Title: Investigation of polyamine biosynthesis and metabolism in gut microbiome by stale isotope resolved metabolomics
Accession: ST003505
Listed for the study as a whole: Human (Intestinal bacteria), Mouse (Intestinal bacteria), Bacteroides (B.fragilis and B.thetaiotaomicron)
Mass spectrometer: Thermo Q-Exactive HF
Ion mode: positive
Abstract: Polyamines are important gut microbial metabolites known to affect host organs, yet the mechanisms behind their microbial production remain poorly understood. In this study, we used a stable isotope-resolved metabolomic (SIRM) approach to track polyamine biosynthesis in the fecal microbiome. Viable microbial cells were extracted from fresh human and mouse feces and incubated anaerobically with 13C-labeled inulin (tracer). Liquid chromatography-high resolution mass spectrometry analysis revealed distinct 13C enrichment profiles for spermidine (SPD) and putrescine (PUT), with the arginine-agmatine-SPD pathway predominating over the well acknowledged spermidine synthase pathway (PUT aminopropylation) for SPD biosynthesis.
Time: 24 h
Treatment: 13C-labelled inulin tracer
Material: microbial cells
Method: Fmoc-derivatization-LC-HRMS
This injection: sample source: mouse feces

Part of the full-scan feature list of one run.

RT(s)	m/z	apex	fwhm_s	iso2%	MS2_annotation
34	141.9583	1.1e7	2	-
34	113.9638	1.6e7	4	71
34	223.0632	7.5e6	9	-
34	101.0600	6.3e6	9	-
35	107.0493	1.4e7	2	-
36	99.0807	7.5e6	2	-
36	107.0493	1.5e7	2	-
37	158.0026	1.1e7	6	1
39	107.0493	1.4e7	5	-
39	99.0807	7.7e6	4	-
41	130.1589	1.8e8	14	-	C8H20N+
43	288.9214	7.3e6	4	2
45	155.0676	5.7e6	12	-
47	90.9771	7.5e7	2	-
47	668.8682	5.7e6	8	-
48	90.9770	7.9e7	2	1
49	226.9510	3.0e8	9	1
49	158.9638	8.7e7	9	1
49	362.9255	6.5e7	8	-
49	804.8427	7.1e6	7	-
49	430.9130	8.6e7	8	-
49	498.9004	4.9e7	8	-
49	566.8876	4.0e7	8	4
49	702.8619	3.7e7	8	-
49	634.8747	3.5e7	8	-
49	770.8491	2.9e7	8	-
49	838.8363	2.6e7	8	-
49	906.8236	1.8e7	7	-
49	974.8109	1.2e7	8	-
49	872.8299	5.8e6	7	-
49	294.9384	2.0e7	12	2
49	736.8554	7.1e6	7	-
50	90.9770	8.0e7	3	-
50	301.1404	9.0e6	12	-
52	205.0679	5.5e6	8	-
52	90.9770	5.5e7	3	-
52	104.0708	1.1e7	4	-	C4H10NO2+
53	136.0616	9.5e6	4	-
54	295.9725	1.1e7	2	1
55	364.9937	5.3e6	2	-
56	99.0807	5.5e6	4	-
57	159.9979	2.1e8	11	1
57	571.0238	2.1e7	8	4
58	130.1589	3.2e8	18	-	C8H20N+
58	434.0151	3.9e7	9	2
58	708.0319	5.6e6	9	6
58	99.0807	6.2e6	2	-
58	124.0393	5.4e6	3	-	C6H6NO2+
59	297.0065	4.0e7	10	1
60	124.0393	7.2e6	2	-	C6H6NO2+
61	99.0807	6.0e6	3	-
61	124.0393	7.7e6	1	-	C6H6NO2+
63	116.0343	3.1e7	5	-
65	116.0343	3.2e7	3	-
65	171.1489	1.3e7	5	-
67	268.1035	2.3e7	5	1
67	130.0499	1.6e7	4	1
67	99.0807	6.4e6	6	-
67	107.0493	1.2e7	16	-
67	86.0969	9.9e6	2	-
68	156.1381	6.8e6	4	-
68	254.1606	2.2e7	4	1
68	86.0969	1.2e7	2	-
69	132.1017	3.1e7	4	-
69	115.0391	2.1e7	2	-
69	131.1624	2.5e7	2	-
70	170.0421	2.6e7	4	1	C5H9NNaO4+
70	101.0236	8.0e6	4	17
71	99.0807	6.7e6	5	-
72	131.1624	2.3e7	1	-
72	247.1147	9.7e6	4	-
76	154.0472	5.9e6	5	-
80	99.0807	6.6e6	5	-
83	99.0807	6.7e6	2	-
83	166.0860	4.4e7	5	-	C9H12NO2+
83	120.0808	3.5e7	5	-	C8H10N+
85	107.0493	1.2e7	21	-
86	99.0807	6.7e6	3	-
89	99.0807	6.8e6	3	-
89	187.1438	6.3e6	5	-
90	131.1623	2.1e7	2	-
92	231.1699	1.9e7	6	-
93	130.1589	2.6e8	8	-	C8H20N+
93	229.1542	5.4e6	6	-
97	107.0493	1.2e7	5	-
97	131.1623	2.2e7	2	-
100	130.1589	2.6e8	9	-	C8H20N+
102	107.0493	1.2e7	8	-
102	99.0807	7.1e6	15	-
107	99.0807	6.8e6	11	-
110	107.0493	1.2e7	6	-
112	130.1589	2.5e8	7	-	C8H20N+
113	131.1623	2.2e7	1	-
114	130.1589	2.5e8	2	-	C8H20N+
115	131.1623	2.2e7	1	-
116	130.1589	2.7e8	2	-
117	131.1623	2.3e7	1	-
118	130.1589	2.7e8	4	-	C8H20N+
120	104.0497	5.3e6	1	-
122	101.0600	6.0e6	265	-
122	130.1589	2.8e8	2	-	C8H20N+
124	131.1623	2.3e7	1	-
124	99.0807	6.9e6	7	-
124	107.0493	1.2e7	11	-
126	130.1589	2.8e8	3	-
128	107.0493	1.2e7	4	-
128	99.0807	6.7e6	3	-
129	130.1589	2.9e8	8	-	C8H20N+
131	229.1178	7.5e6	7	-	C10H17N2O4+
132	107.0493	1.2e7	6	-
132	99.0807	6.8e6	3	-
133	131.1624	2.4e7	1	-
135	130.1589	2.9e8	2	-
137	130.1589	3.0e8	2	-	C8H20N+
137	99.0807	6.6e6	3	-
138	107.0493	1.2e7	2	-
138	131.1623	2.4e7	2	-
139	99.0807	6.4e6	1	-
140	223.0632	7.2e6	383	-
140	107.0493	1.2e7	3	-
141	130.1590	2.8e8	3	-	C8H20N+
141	99.0807	7.0e6	4	-
144	130.1589	2.7e8	2	-
145	107.0493	1.2e7	2	-
145	99.0807	6.8e6	2	-
146	130.1589	2.8e8	2	-	C8H20N+
147	131.1624	2.4e7	2	-
147	107.0493	1.2e7	14	-
150	130.1589	2.8e8	7	-	C8H20N+
150	261.1229	1.6e7	8	2	cyclo(tyrosyl-prolyl), C14H16N2O3 [M+H]+
150	99.0807	7.0e6	2	-
154	99.0807	6.8e6	11	-
158	130.1589	2.7e8	4	-	C8H20N+
159	114.0914	5.5e6	8	-
160	107.0493	1.1e7	2	-
161	130.1589	2.6e8	3	-	C8H20N+
163	131.1623	2.3e7	1	-
165	107.0493	1.2e7	6	-
165	99.0807	7.0e6	5	-
165	261.1229	1.4e7	8	-	cyclo(tyrosyl-prolyl), C14H16N2O3 [M+H]+
169	197.1282	1.2e7	8	-
169	107.0493	1.2e7	3	-
171	131.1622	2.3e7	2	-
172	99.0807	6.8e6	3	-
173	107.0493	1.2e7	8	-
173	131.1624	2.0e7	1	-
175	130.1589	2.5e8	4	-	C8H20N+
176	99.0807	6.8e6	5	-
177	316.2112	1.0e7	6	2	C16H30NO5+
178	130.1589	2.5e8	2	-	C8H20N+
180	130.1589	2.5e8	7	-	C8H20N+
186	99.0807	6.6e6	10	-
186	107.0493	1.2e7	6	-
187	131.1623	2.1e7	1	-
189	130.1589	2.6e8	4	-	C8H20N+
190	99.0807	6.7e6	3	-
191	131.1623	2.2e7	1	-
192	229.1001	5.7e6	7	4
194	107.0493	1.2e7	8	-
197	107.0493	1.1e7	2	-
199	99.0807	6.5e6	7	-
202	130.1589	2.6e8	32	-	C8H20N+
203	385.2437	9.4e6	5	-	C18H33N4O5+
206	107.0493	1.1e7	4	-
214	107.0493	1.2e7	9	-
218	99.0807	6.8e6	18	-
220	107.0493	1.1e7	8	-
221	99.0807	6.8e6	8	-
225	130.1589	2.5e8	3	-	C8H20N+
228	107.0493	1.2e7	11	-
230	243.1334	9.7e6	5	-	C11H19N2O4+
232	99.0807	6.6e6	3	-
234	130.1589	2.7e8	12	-	C8H20N+
238	131.1623	2.2e7	2	-
240	107.0493	1.1e7	4	-
240	99.0807	6.4e6	3	-
242	491.2855	1.2e7	5	-	C25H39N4O6+
244	211.1437	1.2e7	7	-
245	130.1589	2.7e8	12	-	C8H20N+
246	99.0807	6.8e6	6	-
251	107.0493	1.1e7	7	-
251	99.0807	6.5e6	5	-
252	198.1274	1.1e7	5	1	C14H16N+
253	130.1589	2.7e8	6	-	C8H20N+
253	99.0807	6.6e6	1	-
255	99.0807	6.6e6	2	-
256	107.0493	1.1e7	5	-
256	130.1589	2.6e8	5	-	C8H20N+
256	242.1534	1.7e7	5	2	C16H20NO+
257	211.1437	5.5e6	6	-
261	131.1623	2.3e7	1	-
261	376.2223	6.0e6	9	3
262	245.1280	2.4e7	5	1
262	496.2758	6.1e6	5	5
266	130.1589	2.7e8	3	-	C8H20N+
268	345.2201	1.5e7	5	-
268	376.1858	6.0e6	6	-
269	130.1589	2.8e8	1	-
274	379.7070	9.9e6	6	-
274	99.0807	6.9e6	15	-
